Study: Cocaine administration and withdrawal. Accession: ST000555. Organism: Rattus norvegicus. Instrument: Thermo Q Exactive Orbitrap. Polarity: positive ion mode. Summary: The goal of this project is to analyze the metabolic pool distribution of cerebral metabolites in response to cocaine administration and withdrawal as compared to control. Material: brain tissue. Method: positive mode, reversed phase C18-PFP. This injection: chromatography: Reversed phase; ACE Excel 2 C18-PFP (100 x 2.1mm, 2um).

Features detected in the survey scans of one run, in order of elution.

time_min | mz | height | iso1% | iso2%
1.82 | 161.2 | 4.2e4 | - | -
1.84 | 586.6 | 1.1e5 | 20 | 11
1.84 | 218.2 | 4.8e4 | - | -
1.84 | 377.1 | 4.1e4 | - | -
1.84 | 128.3 | 1.4e5 | - | -
1.84 | 172.3 | 1.2e5 | - | -
1.84 | 317.9 | 1.1e5 | 34 | -
1.84 | 234.0 | 9.3e4 | - | -
1.84 | 144.3 | 8.0e4 | - | -
1.84 | 532.4 | 7.8e4 | 44 | -
1.84 | 171.2 | 4.3e4 | - | -
1.85 | 96.0 | 7.5e4 | - | -
1.85 | 476.3 | 5.3e4 | - | -
1.85 | 151.2 | 8.1e4 | - | -
1.85 | 259.1 | 4.6e4 | - | -
1.85 | 336.4 | 4.1e4 | - | -
1.86 | 226.0 | 8.8e4 | - | -
1.86 | 264.1 | 6.8e4 | - | -
1.86 | 485.3 | 4.1e4 | 26 | -
1.87 | 243.3 | 1.3e5 | - | -
1.87 | 441.0 | 1.3e5 | - | -
1.87 | 296.6 | 6.7e4 | - | -
1.87 | 302.3 | 6.6e4 | - | -
1.88 | 311.2 | 1.4e5 | 22 | 20
1.88 | 225.1 | 1.2e5 | - | -
1.88 | 124.2 | 5.7e4 | - | -
1.88 | 246.2 | 7.0e4 | - | -
1.88 | 487.3 | 5.3e4 | - | -
1.89 | 352.2 | 9.8e4 | - | -
1.89 | 354.2 | 6.4e4 | - | -
1.89 | 645.3 | 6.4e4 | 41 | -
1.89 | 221.2 | 6.0e4 | - | -
1.89 | 370.1 | 5.1e4 | - | -
1.90 | 404.2 | 7.2e4 | - | -
1.90 | 269.2 | 5.5e4 | - | -
1.90 | 628.7 | 1.0e5 | - | -
1.90 | 203.2 | 5.8e4 | - | -
1.91 | 384.1 | 6.0e4 | - | -
1.92 | 418.2 | 1.4e5 | 27 | -
1.92 | 629.2 | 8.5e4 | 30 | -
1.92 | 681.9 | 4.7e4 | 59 | -
1.92 | 838.8 | 4.4e4 | - | -
1.92 | 420.1 | 4.4e4 | 45 | -
1.92 | 491.2 | 4.2e4 | - | -
1.92 | 629.6 | 1.0e5 | 13 | -
1.92 | 503.8 | 7.4e4 | 22 | 25
1.92 | 690.4 | 4.8e4 | 40 | -
1.93 | 429.4 | 1.3e5 | - | -
1.93 | 384.9 | 1.3e5 | - | -
1.93 | 478.7 | 7.9e4 | - | -
1.93 | 856.2 | 5.8e4 | 44 | 29
1.94 | 257.1 | 1.5e5 | - | -
1.94 | 210.1 | 1.4e5 | - | -
1.94 | 551.0 | 8.4e4 | 36 | -
1.94 | 227.1 | 6.8e4 | - | -
1.94 | 385.5 | 4.4e4 | - | -
1.94 | 389.1 | 1.4e5 | 26 | 16
1.94 | 347.8 | 6.2e4 | 30 | -
1.94 | 536.3 | 6.2e4 | - | -
1.95 | 787.5 | 1.6e5 | 38 | -
1.95 | 536.8 | 1.0e5 | - | -
1.95 | 382.2 | 1.6e5 | 28 | -
1.95 | 463.7 | 9.4e4 | - | -
1.95 | 226.2 | 5.9e4 | - | -
1.96 | 212.1 | 8.0e4 | - | -
1.96 | 189.2 | 5.4e4 | - | -
1.96 | 501.2 | 5.0e4 | 46 | -
1.96 | 537.2 | 4.1e4 | - | -
1.97 | 682.0 | 6.2e4 | - | -
1.97 | 219.2 | 5.3e4 | - | -
1.97 | 400.7 | 4.5e4 | - | -
1.97 | 281.1 | 4.4e4 | - | -
1.97 | 250.3 | 1.2e5 | - | -
1.97 | 263.9 | 6.8e4 | - | -
1.97 | 327.3 | 5.5e4 | - | -
1.97 | 623.0 | 5.4e4 | - | -
1.97 | 246.2 | 5.1e4 | - | -
1.97 | 351.4 | 4.2e4 | - | -
1.97 | 526.5 | 4.0e4 | - | -
1.98 | 467.5 | 6.2e4 | - | -
1.98 | 165.0 | 4.1e4 | - | -
1.99 | 348.2 | 4.2e4 | - | -
1.99 | 666.9 | 3.9e4 | - | -
1.99 | 532.3 | 1.2e5 | 30 | 16
1.99 | 223.3 | 1.0e5 | - | -
1.99 | 260.1 | 4.5e4 | - | -
2.01 | 242.2 | 6.3e4 | - | -
2.01 | 492.2 | 4.9e4 | - | -
2.01 | 451.5 | 4.4e4 | - | -
2.02 | 382.1 | 1.6e5 | 21 | -
2.02 | 238.2 | 1.4e5 | - | -
2.02 | 237.2 | 5.7e4 | - | -
2.02 | 373.1 | 4.9e4 | - | -
2.03 | 520.0 | 1.3e5 | 31 | -
2.03 | 731.8 | 5.6e4 | 40 | -
2.03 | 95.6 | 5.0e4 | - | -
2.03 | 184.2 | 4.4e4 | - | -
2.03 | 380.2 | 7.2e4 | - | -
2.03 | 475.0 | 4.3e4 | - | -
2.03 | 768.0 | 4.3e4 | - | -
2.04 | 374.1 | 1.6e5 | - | -
2.04 | 623.4 | 1.1e5 | - | -
2.04 | 203.2 | 7.3e4 | - | -
2.04 | 714.1 | 6.0e4 | - | -
2.04 | 489.0 | 5.2e4 | - | -
2.04 | 348.0 | 5.0e4 | - | -
2.05 | 342.0 | 1.3e5 | 27 | -
2.05 | 257.1 | 1.3e5 | - | -
2.05 | 385.2 | 1.1e5 | 36 | -
2.05 | 428.0 | 6.4e4 | - | -
2.05 | 432.2 | 4.3e4 | - | -
2.06 | 409.7 | 5.9e4 | 31 | -
2.06 | 231.2 | 5.4e4 | - | -
2.06 | 212.1 | 1.1e5 | - | -
2.06 | 229.1 | 8.5e4 | - | -
2.06 | 232.2 | 7.7e4 | - | -
2.06 | 578.2 | 5.3e4 | - | -
2.06 | 577.4 | 4.5e4 | - | -
2.06 | 233.1 | 4.5e4 | - | -
2.06 | 228.2 | 4.2e4 | - | -
2.06 | 526.5 | 4.0e4 | 50 | -
2.07 | 420.0 | 9.1e4 | - | -
2.07 | 210.1 | 8.0e4 | - | -
2.07 | 264.0 | 6.3e4 | - | -
2.07 | 598.3 | 6.2e4 | - | -
2.07 | 351.3 | 5.1e4 | - | -
2.08 | 551.1 | 8.6e4 | 31 | -
2.08 | 293.2 | 7.1e4 | - | -
2.08 | 447.9 | 4.5e4 | - | -
2.08 | 429.2 | 4.4e4 | - | -
2.08 | 447.4 | 4.0e4 | - | -
2.08 | 627.5 | 7.2e4 | 31 | -
2.08 | 261.1 | 7.1e4 | - | -
2.08 | 746.5 | 4.4e4 | - | -
2.08 | 395.2 | 4.1e4 | - | -
2.10 | 438.7 | 4.0e4 | - | -
2.10 | 237.2 | 9.3e4 | - | -
2.10 | 280.1 | 5.7e4 | - | -
2.10 | 475.2 | 5.0e4 | 32 | -
2.11 | 240.2 | 7.0e4 | - | -
2.11 | 257.1 | 5.6e4 | - | -
2.11 | 645.7 | 5.5e4 | - | -
2.11 | 255.1 | 4.6e4 | - | -
2.12 | 625.5 | 1.7e5 | 14 | -
2.12 | 375.9 | 1.0e5 | - | -
2.12 | 332.2 | 6.6e4 | - | -
2.12 | 375.0 | 6.6e4 | - | -
2.12 | 295.1 | 6.0e4 | - | -
2.12 | 542.0 | 5.1e4 | 38 | -
2.12 | 357.1 | 4.3e4 | - | -
2.13 | 367.4 | 9.6e4 | - | -
2.13 | 374.5 | 5.5e4 | - | -
2.14 | 393.2 | 5.3e4 | - | -
2.14 | 423.5 | 5.3e4 | - | -
2.15 | 259.0 | 7.6e4 | - | -
2.15 | 202.1 | 7.0e4 | - | -
2.15 | 218.1 | 4.4e4 | - | -
2.16 | 501.2 | 1.4e5 | 30 | 15
2.16 | 499.2 | 1.1e5 | 41 | -
2.16 | 263.9 | 4.4e4 | - | -
2.17 | 416.1 | 1.4e5 | 37 | -
2.17 | 260.1 | 7.0e4 | - | -
2.17 | 276.9 | 6.3e4 | - | -
2.17 | 570.1 | 5.6e4 | - | -
2.18 | 223.2 | 1.2e5 | - | -
2.18 | 722.2 | 5.1e4 | - | -
2.18 | 698.1 | 4.6e4 | 34 | -
2.18 | 623.9 | 4.0e4 | - | -
2.18 | 192.2 | 1.3e5 | - | -
2.18 | 195.3 | 1.1e5 | - | -
2.18 | 193.2 | 7.7e4 | - | -
2.18 | 354.0 | 5.8e4 | - | -
2.18 | 435.9 | 5.8e4 | 39 | 23
2.18 | 679.0 | 4.3e4 | - | -
2.19 | 404.1 | 1.1e5 | - | -
2.19 | 300.3 | 1.1e5 | - | -
2.19 | 386.1 | 8.3e4 | - | -
2.19 | 194.2 | 5.6e4 | - | -
2.19 | 599.4 | 4.4e4 | - | -
2.19 | 686.3 | 4.2e4 | - | -
2.20 | 743.5 | 9.1e4 | - | -
2.20 | 399.2 | 8.6e4 | - | -
2.20 | 431.1 | 5.6e4 | - | -
2.21 | 348.9 | 1.4e5 | - | -
2.21 | 869.7 | 5.7e4 | 52 | -
2.21 | 265.0 | 5.4e4 | - | -
2.21 | 928.6 | 4.2e4 | - | -
2.22 | 430.8 | 1.3e5 | 21 | -
2.22 | 350.1 | 6.1e4 | - | -
2.22 | 335.9 | 4.9e4 | - | -
2.22 | 427.1 | 4.6e4 | - | -
2.22 | 256.1 | 1.1e5 | 20 | -
2.24 | 509.2 | 6.7e4 | - | -
2.24 | 147.1 | 5.5e4 | - | -
2.24 | 164.1 | 4.8e4 | - | -
2.24 | 448.4 | 1.0e5 | - | -
2.24 | 553.3 | 5.7e4 | - | -
2.24 | 359.4 | 4.4e4 | - | -
2.25 | 456.4 | 7.4e4 | - | -
2.26 | 472.6 | 1.7e5 | - | -
